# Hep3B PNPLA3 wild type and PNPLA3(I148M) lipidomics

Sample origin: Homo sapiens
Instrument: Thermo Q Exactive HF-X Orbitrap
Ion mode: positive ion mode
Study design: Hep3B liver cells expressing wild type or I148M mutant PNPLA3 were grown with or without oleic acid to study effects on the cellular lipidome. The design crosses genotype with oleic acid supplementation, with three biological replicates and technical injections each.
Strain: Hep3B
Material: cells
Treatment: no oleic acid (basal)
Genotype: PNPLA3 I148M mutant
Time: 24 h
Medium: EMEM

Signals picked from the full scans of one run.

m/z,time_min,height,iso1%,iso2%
1011.9165,17.34,4.8e6,85,28
984.9042,17.34,4.7e6,89,-
878.6594,17.34,1.3e6,63,-
1026.9450,17.34,9.3e5,44,-
384.3252,17.34,7.8e5,36,-
947.9107,17.35,5.5e6,65,21
989.8605,17.35,3.4e6,73,26
846.6762,17.35,1.8e6,-,-
808.9301,17.35,8.7e5,-,-
822.5549,17.35,8.2e5,-,-
661.6128,17.35,5.9e5,-,-
803.6732,17.35,5.9e5,-,-
973.6579,17.35,5.7e5,-,-
1025.9316,17.35,5.7e5,-,-
899.6506,17.35,5.6e5,60,-
809.9230,17.35,5.4e5,-,-
852.6841,17.36,4.1e6,-,-
369.3512,17.36,1.1e6,-,-
668.6541,17.36,8.7e5,45,-
797.6902,17.36,8.0e5,-,-
725.6089,17.36,6.8e5,34,-
921.7131,17.36,6.5e5,-,-
701.5478,17.36,5.5e5,-,-
1181.8605,17.38,2.4e6,82,31
1186.8147,17.38,1.6e6,75,31
703.5672,17.38,6.6e5,64,-
660.6636,17.38,5.8e5,-,-
1146.8238,17.38,5.2e5,110,-
642.6160,17.39,7.7e5,52,-
664.6715,17.39,5.6e5,-,-
620.6332,17.41,3.7e6,43,12
853.6887,17.41,1.9e6,32,-
680.6664,17.42,2.4e6,-,-
920.7079,17.42,9.8e5,-,-
674.5824,17.42,8.9e5,50,-
878.6996,17.42,7.0e5,70,-
828.6464,17.44,2.9e6,51,17
818.6622,17.44,1.5e6,50,22
1128.3149,17.45,2.1e6,106,102
624.6278,17.45,8.1e5,46,-
